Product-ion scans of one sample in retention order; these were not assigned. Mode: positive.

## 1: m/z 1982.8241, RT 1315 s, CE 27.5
peakList <- data.frame(moz = c(147.117, 161.133, 175.149, 305.246, 312.290, 369.353, 370.356, 371.358, 673.592, 674.596, 680.636, 681.640),
  ab = c(8, 9, 4, 38, 18, 48, 20, 8, 100, 29, 54, 12))

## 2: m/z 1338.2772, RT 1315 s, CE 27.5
peakList <- data.frame(moz = c(101.076, 107.857, 149.133, 156.173, 242.888, 305.244, 312.290, 369.352, 370.357, 429.368, 622.649, 680.636, 946.669),
  ab = c(6, 6, 6, 6, 7, 10, 47, 18, 9, 7, 7, 100, 9))

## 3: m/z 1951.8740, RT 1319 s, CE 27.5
peakList <- data.frame(moz = c(135.117, 147.117, 149.133, 161.133, 175.149, 243.212, 305.246, 369.353, 370.356, 673.591, 674.595, 675.600),
  ab = c(7, 11, 4, 12, 5, 6, 8, 100, 15, 14, 16, 5))

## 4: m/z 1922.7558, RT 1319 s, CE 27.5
peakList <- data.frame(moz = c(279.230, 305.246, 306.249, 369.353, 370.355, 371.359, 647.576, 648.579, 673.592, 674.595),
  ab = c(13, 38, 4, 24, 12, 4, 25, 7, 100, 28))

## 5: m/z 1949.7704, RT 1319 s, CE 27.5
peakList <- data.frame(moz = c(305.246, 369.353, 370.356, 673.592, 674.595),
  ab = c(39, 24, 8, 100, 30))

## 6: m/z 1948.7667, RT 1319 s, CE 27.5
peakList <- data.frame(moz = c(135.117, 147.117, 149.132, 161.133, 175.148, 305.246, 369.353, 370.356, 371.359, 673.591),
  ab = c(6, 10, 5, 8, 4, 30, 55, 45, 15, 100))

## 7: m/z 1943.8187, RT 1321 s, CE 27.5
peakList <- data.frame(moz = c(135.117, 147.117, 149.133, 161.133, 175.149, 189.164, 203.180, 233.227, 243.211, 259.243, 369.353, 370.356),
  ab = c(8, 10, 5, 11, 5, 4, 4, 4, 6, 4, 100, 14))

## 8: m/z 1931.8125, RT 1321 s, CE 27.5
peakList <- data.frame(moz = c(135.117, 147.117, 149.133, 161.133, 175.148, 189.164, 203.179, 217.196, 233.227, 243.212, 247.243, 257.227, 259.243, 273.260, 279.231, 287.273, 312.290, 313.294, 369.353, 383.369, 647.577, 648.582, 680.637, 681.638, 1842.036),
  ab = c(9, 14, 5, 15, 10, 5, 5, 5, 5, 10, 6, 7, 6, 4, 9, 5, 29, 9, 100, 40, 14, 9, 58, 49, 4))

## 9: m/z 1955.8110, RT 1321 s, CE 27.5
peakList <- data.frame(moz = c(135.117, 147.117, 149.133, 161.132, 162.137, 203.150, 211.744, 215.044, 233.227, 273.752, 305.246, 312.290, 369.352, 370.357, 371.362, 396.014, 555.492, 599.252, 647.584, 673.592, 674.586, 675.594, 679.627, 680.634, 750.654, 778.717, 829.939, 1131.661, 1195.120, 1650.997),
  ab = c(10, 14, 10, 12, 8, 6, 7, 6, 8, 8, 31, 25, 100, 64, 24, 8, 8, 10, 10, 92, 13, 13, 16, 82, 9, 9, 10, 11, 10, 11))

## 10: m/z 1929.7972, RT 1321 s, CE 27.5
peakList <- data.frame(moz = c(147.117, 149.134, 161.133, 256.595, 279.232, 312.290, 323.795, 330.690, 363.744, 369.353, 370.319, 370.355, 371.362, 422.043, 468.619, 647.577, 679.630, 680.635, 680.742, 756.152, 758.525, 1117.376),
  ab = c(5, 4, 6, 4, 10, 32, 5, 4, 5, 31, 5, 29, 10, 5, 6, 23, 8, 100, 6, 5, 5, 6))

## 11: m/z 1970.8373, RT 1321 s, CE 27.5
peakList <- data.frame(moz = c(147.117, 149.132, 161.133, 175.149, 203.179, 233.227, 243.212, 369.307, 369.353, 370.357, 680.640, 687.601, 1676.266, 1713.803),
  ab = c(9, 4, 11, 7, 4, 5, 8, 6, 100, 14, 8, 8, 5, 4))

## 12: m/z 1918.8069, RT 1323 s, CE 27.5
peakList <- data.frame(moz = c(135.117, 147.117, 149.133, 161.133, 175.149, 189.164, 203.180, 215.180, 233.227, 243.212, 369.353, 370.356),
  ab = c(7, 12, 4, 12, 6, 4, 4, 4, 4, 6, 100, 15))

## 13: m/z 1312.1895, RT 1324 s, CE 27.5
peakList <- data.frame(moz = c(91.950, 91.956, 96.026, 140.076, 305.246, 369.353, 370.353, 371.369, 467.282, 552.120, 666.453, 673.592, 687.609, 710.529, 1105.386),
  ab = c(100, 16, 10, 11, 83, 37, 16, 18, 12, 13, 12, 79, 91, 12, 14))

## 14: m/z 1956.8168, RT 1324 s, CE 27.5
peakList <- data.frame(moz = c(135.523, 149.133, 180.757, 188.692, 258.472, 305.245, 312.290, 369.353, 370.355, 584.431, 647.570, 673.592, 674.599, 680.633, 681.650, 853.758, 1022.510),
  ab = c(8, 11, 10, 9, 10, 40, 34, 77, 24, 12, 16, 100, 18, 97, 23, 14, 14))

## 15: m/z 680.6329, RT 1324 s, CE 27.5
peakList <- data.frame(moz = c(91.952, 232.088, 312.290, 369.354, 383.369, 680.632),
  ab = c(100, 10, 31, 14, 11, 17))

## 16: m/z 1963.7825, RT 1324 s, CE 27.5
peakList <- data.frame(moz = c(191.180, 248.935, 305.245, 369.353, 370.356, 418.225, 490.888, 567.649, 570.599, 673.594, 674.596, 680.640, 687.610, 728.921, 843.420, 871.873, 1461.519, 1924.048),
  ab = c(9, 10, 56, 25, 20, 14, 14, 12, 13, 100, 32, 23, 39, 14, 15, 17, 14, 15))

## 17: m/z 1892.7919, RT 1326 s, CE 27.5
peakList <- data.frame(moz = c(135.116, 147.117, 149.132, 161.133, 165.165, 175.149, 201.165, 203.180, 234.019, 243.210, 287.276, 304.004, 369.352, 370.356, 500.728, 771.934),
  ab = c(5, 8, 6, 13, 4, 6, 4, 5, 4, 7, 6, 5, 100, 15, 5, 6))

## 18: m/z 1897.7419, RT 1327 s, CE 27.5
peakList <- data.frame(moz = c(168.842, 173.309, 174.596, 222.505, 224.261, 279.230, 297.423, 369.354, 647.576, 675.600, 866.072, 916.196, 1314.289, 1773.996),
  ab = c(16, 15, 15, 18, 16, 39, 18, 37, 100, 23, 22, 26, 28, 28))

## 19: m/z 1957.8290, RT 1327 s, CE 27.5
peakList <- data.frame(moz = c(146.702, 175.147, 223.516, 229.196, 277.273, 312.291, 337.689, 369.352, 638.677, 673.590, 674.587, 680.641, 681.642, 1309.027, 1791.174),
  ab = c(9, 12, 13, 15, 13, 23, 13, 100, 18, 40, 23, 28, 22, 19, 20))

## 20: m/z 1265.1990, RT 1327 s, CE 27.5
peakList <- data.frame(moz = c(91.953, 161.133, 280.346, 369.352, 375.889, 538.079, 658.041, 720.025, 939.897),
  ab = c(100, 18, 15, 47, 17, 21, 19, 17, 20))

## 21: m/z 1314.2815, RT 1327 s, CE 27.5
peakList <- data.frame(moz = c(91.948, 91.954, 109.102, 131.957, 147.117, 161.133, 203.181, 225.918, 243.212, 305.246, 369.352, 496.369, 638.496, 674.588, 675.607, 901.089),
  ab = c(27, 39, 12, 9, 19, 15, 11, 10, 10, 21, 100, 10, 10, 23, 49, 12))

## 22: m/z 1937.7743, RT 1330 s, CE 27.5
peakList <- data.frame(moz = c(139.248, 351.479, 369.353, 411.826, 422.302, 491.260, 673.590, 1391.881),
  ab = c(18, 28, 66, 29, 33, 32, 100, 39))

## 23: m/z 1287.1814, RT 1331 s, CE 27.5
peakList <- data.frame(moz = c(91.950, 91.956, 107.960, 217.165, 293.245, 306.671, 355.220, 390.208, 635.005, 742.682, 1211.468, 1277.149),
  ab = c(100, 24, 12, 13, 14, 15, 13, 13, 13, 15, 15, 15))

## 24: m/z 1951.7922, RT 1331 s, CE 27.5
peakList <- data.frame(moz = c(162.744, 168.266, 171.156, 203.179, 213.776, 305.248, 340.130, 369.353, 417.246, 673.593, 674.591, 675.607, 713.974, 892.941, 939.324, 1404.723, 1580.236),
  ab = c(18, 19, 21, 23, 23, 34, 26, 62, 32, 100, 36, 39, 33, 34, 35, 36, 39))

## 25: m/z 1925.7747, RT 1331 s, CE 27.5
peakList <- data.frame(moz = c(154.485, 202.616, 202.662, 369.354, 370.350, 673.595, 1207.609, 1666.995, 1737.346, 1794.593),
  ab = c(35, 44, 46, 87, 59, 100, 72, 98, 81, 86))

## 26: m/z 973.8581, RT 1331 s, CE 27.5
peakList <- data.frame(moz = c(85.101, 91.949, 91.955, 484.421, 582.310, 605.449, 973.857),
  ab = c(12, 33, 15, 9, 10, 10, 100))

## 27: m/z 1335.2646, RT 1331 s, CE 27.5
peakList <- data.frame(moz = c(106.028, 124.840, 147.116, 163.149, 178.956, 222.099, 327.231, 369.353, 506.671, 650.280, 708.292, 806.605),
  ab = c(19, 16, 23, 20, 17, 16, 21, 100, 20, 22, 18, 22))

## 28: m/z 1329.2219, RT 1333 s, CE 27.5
peakList <- data.frame(moz = c(91.949, 136.086, 369.352, 372.129, 560.491),
  ab = c(100, 28, 98, 26, 31))

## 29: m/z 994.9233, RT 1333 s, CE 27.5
peakList <- data.frame(moz = c(69.070, 71.086, 83.086, 85.102, 91.953, 97.102, 176.011, 192.131, 429.269, 591.483, 632.853, 980.176),
  ab = c(36, 63, 40, 100, 85, 32, 26, 28, 35, 30, 32, 30))

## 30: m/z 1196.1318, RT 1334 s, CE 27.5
peakList <- data.frame(moz = c(91.950, 169.218, 185.021, 247.151, 297.785, 312.660, 578.094),
  ab = c(100, 29, 29, 27, 28, 31, 36))

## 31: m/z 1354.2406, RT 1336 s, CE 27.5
peakList <- data.frame(moz = c(97.102, 112.142, 333.277, 369.350, 453.142, 701.624, 836.608, 1184.901),
  ab = c(15, 14, 59, 21, 14, 100, 15, 18))

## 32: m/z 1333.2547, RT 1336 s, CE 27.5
peakList <- data.frame(moz = c(153.896, 369.353, 393.173, 680.631, 748.113, 999.494, 1092.395, 1115.508, 1285.839),
  ab = c(46, 68, 50, 100, 58, 52, 54, 61, 57))

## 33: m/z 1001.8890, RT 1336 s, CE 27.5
peakList <- data.frame(moz = c(71.436, 72.872, 91.950, 103.307, 130.196, 181.711, 620.842, 1001.884),
  ab = c(13, 13, 23, 16, 14, 14, 15, 100))

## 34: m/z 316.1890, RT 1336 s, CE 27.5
peakList <- data.frame(moz = c(76.906, 91.951, 101.910, 256.264, 316.189),
  ab = c(5, 8, 4, 5, 100))

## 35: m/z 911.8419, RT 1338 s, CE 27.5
peakList <- data.frame(moz = c(71.086, 91.954, 484.025, 745.010, 911.843),
  ab = c(11, 23, 7, 8, 100))

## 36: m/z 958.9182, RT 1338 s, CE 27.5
peakList <- data.frame(moz = c(71.086, 81.070, 83.086, 85.102, 91.949, 91.955, 95.086, 97.102, 274.970, 356.981, 500.697, 513.381, 605.726, 615.213, 659.629, 661.645),
  ab = c(82, 89, 71, 100, 93, 68, 41, 81, 43, 43, 53, 43, 45, 47, 55, 57))

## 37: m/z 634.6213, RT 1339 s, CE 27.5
peakList <- data.frame(moz = c(57.071, 70.884, 71.086, 85.102, 91.949, 91.954, 161.116, 186.175, 527.314),
  ab = c(84, 52, 100, 72, 60, 53, 54, 52, 51))

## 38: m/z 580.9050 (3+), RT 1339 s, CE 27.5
peakList <- data.frame(moz = c(160.747, 170.550, 182.456, 184.004, 202.914, 478.668, 1071.140),
  ab = c(57, 68, 76, 74, 68, 98, 100))

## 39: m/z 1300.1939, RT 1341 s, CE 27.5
peakList <- data.frame(moz = c(91.950, 214.200, 238.179, 266.797, 371.327, 515.796, 619.826, 659.055, 867.689, 952.925),
  ab = c(100, 17, 16, 18, 16, 19, 18, 18, 20, 19))

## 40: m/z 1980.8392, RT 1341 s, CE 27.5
peakList <- data.frame(moz = c(147.117, 307.261, 369.353, 370.358, 673.599, 674.598, 675.608, 676.611, 716.638),
  ab = c(5, 48, 21, 8, 5, 4, 100, 28, 8))

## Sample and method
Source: Mus musculus
Instrument: Thermo Q Exactive Orbitrap
Medium: high-fat diet
Treatment: dimethyl fumarate
Material: blood plasma
This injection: sample source: Plasma; chromatography: Reversed phase; Thermo Acclaim C30 (150 x 2.1mm,3um)
Study: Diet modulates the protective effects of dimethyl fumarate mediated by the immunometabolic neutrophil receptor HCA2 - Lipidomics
